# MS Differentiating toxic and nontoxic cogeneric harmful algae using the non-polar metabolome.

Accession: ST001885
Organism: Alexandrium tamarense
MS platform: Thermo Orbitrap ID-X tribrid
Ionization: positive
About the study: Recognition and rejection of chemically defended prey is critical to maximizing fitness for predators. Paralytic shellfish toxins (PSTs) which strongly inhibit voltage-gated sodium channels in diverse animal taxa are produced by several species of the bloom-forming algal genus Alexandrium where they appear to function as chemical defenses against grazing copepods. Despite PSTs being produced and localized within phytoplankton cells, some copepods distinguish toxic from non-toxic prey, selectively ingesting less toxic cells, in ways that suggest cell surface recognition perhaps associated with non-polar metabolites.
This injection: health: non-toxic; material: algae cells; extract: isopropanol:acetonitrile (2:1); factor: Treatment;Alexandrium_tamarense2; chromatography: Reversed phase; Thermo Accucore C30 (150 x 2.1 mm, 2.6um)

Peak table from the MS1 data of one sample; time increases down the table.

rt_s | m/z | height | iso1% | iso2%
489 | 944.770 | 7.5e5 | - | -
490 | 756.690 | 2.9e6 | 53 | 14
490 | 1529.348 | 2.7e6 | 99 | 60
490 | 727.638 | 2.6e6 | 44 | 12
490 | 1553.348 | 1.9e6 | 69 | 51
490 | 1579.364 | 1.6e6 | 133 | 69
490 | 1650.463 | 7.6e5 | - | -
490 | 1558.304 | 7.1e5 | 99 | -
490 | 849.774 | 7.0e5 | - | -
490 | 1074.848 | 3.8e6 | 81 | 31
490 | 825.694 | 3.2e6 | 50 | 17
490 | 1508.288 | 2.4e6 | 114 | 56
490 | 1090.904 | 1.3e6 | 51 | 25
490 | 1624.448 | 1.2e6 | - | -
490 | 742.675 | 1.2e6 | 53 | -
490 | 1534.304 | 1.1e6 | 92 | 53
491 | 905.836 | 2.9e6 | 30 | -
491 | 726.643 | 8.9e5 | - | -
491 | 982.822 | 1.3e6 | 71 | 36
491 | 1088.885 | 9.5e5 | 89 | -
492 | 894.812 | 1.3e6 | 67 | -
492 | 1053.788 | 8.1e5 | 72 | -
492 | 1190.932 | 1.3e6 | 92 | -
493 | 1797.485 | 2.9e6 | 71 | 48
493 | 958.822 | 1.2e6 | 77 | -
493 | 1214.932 | 8.4e5 | 77 | -
494 | 898.786 | 3.5e6 | 76 | -
494 | 972.802 | 2.9e6 | 69 | -
494 | 1794.485 | 1.3e6 | 150 | -
494 | 1556.365 | 7.5e5 | 54 | -
495 | 1100.864 | 3.2e6 | 63 | 34
495 | 1796.485 | 2.5e6 | - | -
495 | 954.791 | 1.7e6 | 67 | -
495 | 1706.446 | 9.2e5 | 127 | 89
495 | 904.776 | 7.5e5 | 54 | -
495 | 900.802 | 2.9e6 | 56 | 15
495 | 928.833 | 1.4e6 | 87 | -
495 | 1782.476 | 1.2e6 | 117 | 109
495 | 964.833 | 6.8e5 | - | -
496 | 1827.538 | 4.3e6 | 103 | 86
496 | 1727.502 | 4.1e6 | 87 | 56
496 | 1675.475 | 3.2e6 | 117 | 78
496 | 978.848 | 1.4e6 | - | -
496 | 951.810 | 9.7e5 | 46 | -
496 | 1732.457 | 9.3e5 | 71 | 45
496 | 1853.553 | 9.3e5 | 107 | -
496 | 913.797 | 9.1e5 | - | -
496 | 1649.460 | 8.6e5 | 107 | 53
496 | 1832.494 | 7.3e5 | 130 | -
496 | 1725.491 | 3.4e6 | 135 | -
496 | 1018.880 | 2.5e6 | 67 | 30
496 | 173.448 | 1.3e6 | - | -
496 | 1167.935 | 1.2e6 | 27 | -
496 | 1032.896 | 1.2e6 | 90 | 48
496 | 1680.431 | 7.3e5 | 87 | 45
497 | 856.775 | 4.1e6 | 71 | 19
497 | 1801.522 | 3.9e6 | 143 | 108
497 | 808.739 | 1.5e6 | 61 | -
497 | 953.836 | 1.1e6 | - | -
497 | 1775.507 | 1.7e6 | 152 | -
497 | 1756.462 | 1.3e6 | 140 | 89
497 | 577.519 | 1.2e6 | - | -
497 | 1806.478 | 1.1e6 | 106 | 68
497 | 979.852 | 9.5e5 | - | -
497 | 926.854 | 8.9e5 | 71 | -
497 | 903.821 | 8.0e5 | - | -
497 | 914.818 | 6.9e5 | 62 | -
497 | 880.776 | 6.6e5 | 42 | -
498 | 1730.447 | 9.4e5 | 86 | -
498 | 875.790 | 8.2e5 | 83 | 49
498 | 782.724 | 9.5e5 | 64 | -
498 | 173.449 | 9.3e5 | - | -
499 | 1216.948 | 1.9e6 | 73 | 36
499 | 792.781 | 1.4e6 | 62 | -
499 | 1166.932 | 1.0e6 | - | -
499 | 879.885 | 9.2e5 | 55 | -
499 | 1050.848 | 9.0e5 | - | -
500 | 1152.895 | 2.2e6 | 78 | 36
500 | 908.807 | 4.5e6 | 67 | 22
500 | 893.901 | 7.3e5 | 55 | -
501 | 1192.948 | 1.3e6 | 75 | 36
501 | 834.755 | 1.1e6 | 58 | 14
501 | 1869.504 | 1.5e6 | 138 | -
501 | 1868.504 | 7.6e5 | - | -
502 | 953.757 | 1.9e6 | 66 | 26
502 | 979.773 | 7.2e5 | 76 | 27
502 | 1003.773 | 7.0e5 | 82 | 35
503 | 413.266 | 1.2e6 | 24 | -
503 | 1242.964 | 8.2e5 | 83 | 45
503 | 1142.932 | 6.7e5 | - | -
505 | 929.757 | 2.0e6 | 69 | 23
505 | 1008.895 | 1.0e6 | 81 | 30
505 | 994.880 | 1.5e6 | 64 | 25
505 | 903.741 | 1.1e6 | 77 | 26
505 | 968.864 | 1.0e6 | 61 | 28
505 | 1126.880 | 7.2e5 | 82 | 37
506 | 877.726 | 3.1e6 | 59 | 17
506 | 942.848 | 2.3e6 | 68 | -
506 | 956.864 | 1.8e6 | 82 | 23
507 | 880.796 | 1.2e6 | 58 | -
507 | 1140.917 | 8.6e5 | - | -
507 | 860.770 | 1.3e6 | 46 | -
507 | 1580.187 | 9.7e5 | 101 | 52
507 | 1677.491 | 6.8e5 | 107 | -
508 | 854.760 | 3.0e6 | 70 | 25
508 | 1658.446 | 1.9e6 | 121 | 70
508 | 920.855 | 1.7e6 | - | -
508 | 909.859 | 6.7e5 | - | -
508 | 895.697 | 9.1e5 | 51 | 19
508 | 804.744 | 7.6e5 | 61 | 18
508 | 904.833 | 7.5e5 | 49 | -
509 | 974.817 | 4.5e6 | 67 | 33
509 | 1632.431 | 4.0e6 | 121 | 62
509 | 850.786 | 2.5e6 | 80 | 26
509 | 1606.416 | 2.5e6 | 97 | 63
509 | 878.817 | 1.9e6 | 65 | -
509 | 1024.833 | 1.8e6 | 71 | 30
509 | 549.488 | 1.3e6 | 34 | -
509 | 577.519 | 8.7e5 | 36 | -
509 | 523.472 | 1.4e6 | 52 | -
509 | 864.802 | 1.1e6 | - | -
509 | 1090.901 | 9.6e5 | 84 | -
509 | 1942.522 | 8.9e5 | 165 | -
509 | 910.786 | 8.4e5 | 65 | -
510 | 1575.444 | 1.1e6 | 101 | -
510 | 1218.964 | 8.1e5 | 84 | 59
511 | 801.695 | 3.5e6 | 57 | 15
511 | 858.791 | 1.4e6 | 65 | 26
511 | 1141.920 | 7.9e5 | - | -
511 | 908.807 | 3.6e6 | 66 | 23
511 | 900.800 | 3.2e6 | - | -
511 | 916.797 | 3.2e6 | 63 | 26
511 | 1679.506 | 2.0e6 | 126 | 77
511 | 1117.920 | 1.1e6 | - | -
511 | 1684.462 | 1.0e6 | 132 | 64
512 | 882.791 | 2.1e6 | 73 | 24
512 | 1036.869 | 8.1e5 | 60 | -
512 | 1731.537 | 7.7e5 | 140 | 68
513 | 972.802 | 3.5e6 | 71 | -
513 | 902.817 | 2.3e6 | 59 | -
513 | 1705.522 | 1.4e6 | 104 | 71
513 | 982.880 | 7.7e5 | 65 | -
513 | 1710.477 | 7.2e5 | 104 | 78
513 | 901.796 | 9.1e5 | 43 | -
514 | 1092.917 | 1.7e6 | 73 | 38
514 | 968.864 | 1.3e6 | 52 | -
514 | 903.741 | 1.1e6 | 61 | 14
516 | 1116.917 | 1.4e6 | - | -
517 | 1142.932 | 2.0e6 | 90 | 37
517 | 1147.888 | 8.1e5 | 68 | -
517 | 1133.851 | 6.8e5 | 82 | 31
518 | 830.760 | 1.9e6 | 62 | 15
518 | 976.832 | 1.4e6 | 72 | -
518 | 905.757 | 7.9e5 | 56 | 24
519 | 862.786 | 9.9e5 | 64 | 26
519 | 915.778 | 8.6e5 | 70 | 29
519 | 955.772 | 1.7e6 | - | -
519 | 980.900 | 1.2e6 | 67 | 25
519 | 1078.895 | 1.0e6 | 92 | 32
519 | 994.916 | 8.1e5 | 68 | 31
520 | 954.885 | 1.6e6 | 76 | -
520 | 1020.895 | 1.5e6 | 76 | 29
520 | 953.827 | 1.1e6 | 13 | -
520 | 968.900 | 1.1e6 | 64 | 22
520 | 889.762 | 9.4e5 | 68 | 24
520 | 930.848 | 6.8e5 | 80 | -
521 | 1008.895 | 4.5e6 | 73 | 25
521 | 836.770 | 3.1e6 | 53 | 16
521 | 902.817 | 1.9e6 | 66 | 21
521 | 1781.554 | 1.6e6 | 108 | 61
521 | 1034.911 | 1.1e6 | 83 | 25
521 | 1731.537 | 9.2e5 | 139 | 75
521 | 956.776 | 9.2e5 | - | -
522 | 974.817 | 4.2e6 | 69 | -
522 | 891.527 | 1.0e6 | 59 | 24
522 | 898.786 | 4.2e6 | 56 | -
523 | 754.729 | 1.0e6 | 39 | -
523 | 952.834 | 7.8e5 | - | -
523 | 810.755 | 7.6e5 | 47 | 23
523 | 907.917 | 7.0e5 | 52 | 17
524 | 1086.942 | 7.2e5 | 81 | 36
525 | 1118.932 | 2.2e6 | 84 | -
525 | 1007.804 | 1.8e6 | 74 | 23
525 | 1072.927 | 9.4e5 | 77 | 33
525 | 1123.888 | 7.9e5 | 63 | 33
525 | 808.775 | 7.0e5 | 52 | 17
525 | 856.776 | 4.0e6 | 61 | 19
525 | 981.788 | 1.4e6 | 69 | 31
525 | 861.731 | 7.5e5 | 66 | 19
525 | 1060.927 | 7.2e5 | 80 | 34
526 | 1046.911 | 9.5e5 | 74 | 35
527 | 413.266 | 1.4e6 | - | -
527 | 1026.849 | 7.1e5 | 79 | -
528 | 369.352 | 2.7e6 | 30 | 3
528 | 1416.159 | 1.4e6 | 111 | 64
528 | 719.574 | 1.3e6 | 58 | 15
528 | 1194.964 | 7.2e5 | 92 | -
528 | 1168.948 | 2.1e6 | 87 | 29
528 | 1145.951 | 1.3e6 | 42 | -
528 | 1042.901 | 7.9e5 | 86 | 20
529 | 1000.833 | 2.0e6 | 66 | -
530 | 926.817 | 3.1e6 | 67 | 18
530 | 905.757 | 1.0e6 | 48 | 20
531 | 1144.948 | 1.7e6 | - | -
531 | 970.880 | 9.6e5 | 71 | -
532 | 904.833 | 2.3e6 | 77 | -
532 | 1740.524 | 7.4e5 | 148 | 67
532 | 879.811 | 5.0e6 | 19 | -
532 | 1735.569 | 2.3e6 | 127 | 77
532 | 966.885 | 7.9e5 | 74 | 27
532 | 903.811 | 7.3e5 | - | -
532 | 778.765 | 6.8e5 | 47 | -
533 | 577.519 | 1.3e6 | 45 | -
533 | 932.864 | 9.6e5 | 59 | -
533 | 1715.544 | 8.9e5 | 110 | 76
533 | 1688.494 | 2.0e6 | 137 | 73
533 | 1714.509 | 1.8e6 | 117 | 70
533 | 952.869 | 1.3e6 | 76 | 33
533 | 887.746 | 1.0e6 | - | -
533 | 892.833 | 7.8e5 | 68 | -
534 | 1662.478 | 9.1e5 | 104 | 62
534 | 551.503 | 8.4e5 | 45 | -
534 | 173.448 | 7.2e5 | - | -
534 | 1657.523 | 2.4e6 | 110 | 70
534 | 923.729 | 6.7e5 | 62 | -
535 | 888.750 | 7.2e5 | 35 | -
535 | 908.864 | 3.3e6 | 66 | 23
535 | 886.822 | 3.2e6 | 65 | 20
535 | 962.854 | 1.1e6 | 73 | -
535 | 1006.916 | 7.3e5 | 72 | -
536 | 829.726 | 2.9e6 | 60 | 17
536 | 1311.172 | 2.2e6 | 94 | 39
536 | 664.603 | 1.8e6 | 49 | -
536 | 1126.907 | 8.6e5 | 36 | -
536 | 1026.849 | 8.3e5 | 63 | -
537 | 902.817 | 3.8e6 | 69 | 15
537 | 1120.948 | 3.2e6 | 83 | 32
537 | 910.822 | 7.6e5 | 65 | -
537 | 1002.849 | 2.0e6 | 64 | 28
538 | 1068.917 | 7.1e5 | 81 | -
538 | 1125.903 | 1.1e6 | - | -
539 | 1170.963 | 4.3e6 | 84 | 35
539 | 1175.919 | 1.2e6 | 87 | 32
539 | 978.864 | 8.1e5 | 74 | 26
539 | 931.773 | 7.0e5 | 55 | 26
540 | 804.781 | 1.3e6 | 57 | 16
540 | 874.859 | 8.2e5 | 64 | 18
541 | 742.650 | 9.6e5 | 52 | 23
542 | 1156.927 | 1.8e6 | 92 | 42
543 | 884.807 | 1.0e6 | 57 | 16
544 | 1146.963 | 2.1e6 | 79 | 31
544 | 1094.932 | 9.9e5 | 84 | -
544 | 1151.919 | 7.5e5 | 78 | -
545 | 1028.864 | 2.3e6 | 83 | 34
545 | 928.833 | 1.8e6 | 63 | -
545 | 1201.934 | 7.7e5 | 86 | -
545 | 912.838 | 2.9e6 | 62 | 22
545 | 1196.979 | 2.8e6 | 89 | 34
545 | 983.804 | 1.2e6 | 70 | 30
545 | 1584.218 | 1.2e6 | 100 | 62
545 | 1048.927 | 8.5e5 | 81 | 33
546 | 907.772 | 4.4e6 | 62 | 21
546 | 972.895 | 4.0e6 | 69 | 23
546 | 986.911 | 3.0e6 | 71 | 24
546 | 864.802 | 1.0e6 | 62 | 28
546 | 1022.911 | 2.7e6 | 75 | 33
546 | 1036.927 | 2.1e6 | 70 | 29
546 | 930.849 | 8.0e5 | 68 | 21
547 | 957.788 | 4.2e6 | 62 | 24
548 | 808.776 | 1.3e6 | 69 | 16
548 | 1222.995 | 1.3e6 | 66 | 31
548 | 926.817 | 6.9e5 | 66 | -
549 | 862.822 | 1.4e6 | 60 | 18
549 | 787.715 | 1.4e6 | 56 | 18
549 | 1172.979 | 1.4e6 | 84 | 29
549 | 852.838 | 9.8e5 | 67 | 20
549 | 866.854 | 7.3e5 | 70 | 22
550 | 836.806 | 1.6e6 | 67 | 19
550 | 1096.948 | 1.7e6 | 81 | -
551 | 1004.864 | 4.2e6 | 71 | 25
551 | 1070.932 | 9.8e5 | 85 | -
551 | 834.791 | 2.7e6 | 59 | -
551 | 413.266 | 1.8e6 | 27 | 4
552 | 1054.880 | 4.1e6 | 66 | 28
552 | 839.747 | 7.7e5 | 49 | -
553 | 888.838 | 1.3e6 | 61 | 20
554 | 1500.253 | 1.1e6 | 129 | 71
554 | 761.621 | 9.7e5 | 47 | 15
555 | 954.849 | 1.1e6 | 63 | -
556 | 906.839 | 1.4e6 | - | -
556 | 1617.449 | 1.3e6 | 113 | 68
557 | 906.848 | 1.2e6 | 68 | 24
557 | 1405.250 | 8.0e5 | 82 | 69
558 | 1739.601 | 1.9e6 | 130 | 76
558 | 808.776 | 1.5e6 | 64 | 22
558 | 910.822 | 6.9e5 | 65 | 34
558 | 1030.880 | 3.5e6 | 80 | 30
558 | 928.833 | 2.6e6 | 64 | 20
558 | 1080.895 | 1.5e6 | 94 | 28
558 | 934.880 | 1.1e6 | 55 | -
558 | 1713.585 | 7.7e5 | 119 | 70
559 | 922.880 | 2.9e6 | 66 | 17
559 | 936.896 | 2.0e6 | 68 | 24
559 | 857.757 | 1.7e6 | 72 | 18
559 | 1032.911 | 9.0e5 | 79 | 32
560 | 1148.979 | 1.8e6 | 78 | 26
560 | 974.911 | 1.4e6 | 61 | 24
560 | 1048.948 | 1.3e6 | 75 | 29
560 | 806.796 | 1.1e6 | 63 | 22
560 | 962.854 | 1.1e6 | 81 | 28
560 | 1076.973 | 7.6e5 | 72 | 30
561 | 794.681 | 4.1e6 | 69 | 20
561 | 706.650 | 1.5e6 | 58 | 13
561 | 909.788 | 1.2e6 | 63 | 21
561 | 988.927 | 1.1e6 | 67 | 25
561 | 1582.065 | 8.7e5 | 97 | 65
561 | 1395.266 | 1.9e6 | 109 | 61
562 | 1127.919 | 6.6e5 | - | -
562 | 1165.866 | 1.6e6 | 81 | 42
562 | 1184.958 | 1.4e6 | 79 | 36
563 | 1122.964 | 3.7e6 | 76 | -
564 | 1100.979 | 1.4e6 | 80 | 29
565 | 940.869 | 2.9e6 | 62 | 23
565 | 1006.880 | 2.2e6 | 66 | 22
565 | 1072.948 | 1.5e6 | 83 | -
565 | 1174.995 | 7.3e5 | 77 | -
565 | 1129.934 | 1.0e6 | 80 | 24
565 | 935.804 | 9.0e5 | 67 | -
565 | 985.820 | 6.7e5 | 71 | 29
566 | 954.849 | 2.5e6 | 65 | -
566 | 1177.010 | 2.3e6 | 92 | -
566 | 1098.964 | 1.4e6 | 75 | -
566 | 906.885 | 1.3e6 | 58 | 24
566 | 841.762 | 1.2e6 | 51 | 20
566 | 1000.927 | 1.1e6 | 66 | -
566 | 920.901 | 9.1e5 | 69 | 18
566 | 1014.943 | 8.9e5 | 64 | 26
566 | 960.932 | 7.9e5 | 79 | 35
566 | 1195.057 | 6.8e5 | 104 | 34
566 | 880.870 | 1.5e6 | 58 | 19
566 | 894.885 | 1.2e6 | 59 | 21
566 | 815.747 | 1.2e6 | 50 | 14
566 | 934.916 | 6.8e5 | 82 | 34
567 | 1032.896 | 4.4e6 | 71 | 28
567 | 864.838 | 4.3e6 | 63 | 17
567 | 1482.034 | 7.6e5 | 129 | 54
568 | 1155.950 | 9.7e5 | 76 | 36
569 | 392.288 | 1.8e6 | - | -
569 | 1126.994 | 1.1e6 | - | -
570 | 911.804 | 3.6e6 | 66 | 22
570 | 990.942 | 4.8e6 | 80 | 26
570 | 1076.979 | 2.4e6 | 68 | 27
570 | 1102.994 | 2.2e6 | 67 | 29
570 | 1048.948 | 1.0e6 | 63 | -
570 | 1022.932 | 7.0e5 | 73 | 31
570 | 1795.663 | 6.8e5 | 147 | 86
571 | 806.796 | 2.6e6 | 64 | 24
571 | 885.788 | 7.5e5 | 52 | -
571 | 950.911 | 1.9e6 | 60 | 20
571 | 964.927 | 1.4e6 | 59 | 28
572 | 1319.234 | 4.5e6 | 100 | 49
572 | 1359.266 | 1.7e6 | 105 | 61
572 | 338.342 | 8.6e5 | 29 | -
572 | 932.864 | 4.2e6 | 58 | 16
572 | 770.681 | 3.0e6 | 56 | 14
572 | 982.880 | 2.6e6 | 74 | 27
572 | 1129.010 | 1.2e6 | 77 | -
572 | 1307.235 | 1.1e6 | 98 | 44
572 | 1179.022 | 1.0e6 | 63 | 30
572 | 668.634 | 8.7e5 | 46 | 13
572 | 1421.282 | 8.3e5 | 103 | 57
573 | 836.728 | 4.4e6 | 66 | 20
573 | 371.316 | 1.7e6 | 24 | -
573 | 369.352 | 1.6e6 | 27 | -
574 | 1293.219 | 2.9e6 | 102 | 52
574 | 1100.979 | 2.2e6 | 82 | -
574 | 279.159 | 1.4e6 | 22 | -
574 | 1333.250 | 1.0e6 | 95 | 43
574 | 1267.203 | 1.7e6 | 91 | 44
575 | 984.896 | 9.1e5 | 70 | 24
575 | 1028.958 | 2.0e6 | 77 | 29
575 | 1042.974 | 1.5e6 | 75 | 31
575 | 1078.974 | 1.5e6 | 78 | 28
575 | 1092.989 | 1.2e6 | 70 | 34
575 | 963.835 | 1.2e6 | 68 | 24
575 | 1510.065 | 1.1e6 | 117 | 63
575 | 1013.851 | 1.0e6 | 79 | 24
576 | 1536.080 | 6.9e5 | 110 | 51
576 | 892.870 | 1.3e6 | 65 | 20
576 | 908.901 | 8.2e5 | 65 | 25
578 | 1105.011 | 1.8e6 | 79 | 34
578 | 1131.026 | 1.7e6 | 90 | 38
578 | 1076.979 | 1.4e6 | 74 | 25
578 | 1460.049 | 6.9e5 | 100 | 58
578 | 1050.964 | 6.6e5 | 87 | 34
579 | 1102.995 | 7.1e5 | 71 | -
580 | 1004.958 | 2.1e6 | 67 | 24
580 | 1018.974 | 1.4e6 | 76 | 26
580 | 939.835 | 1.3e6 | 76 | 25
580 | 978.942 | 9.7e5 | 65 | 34
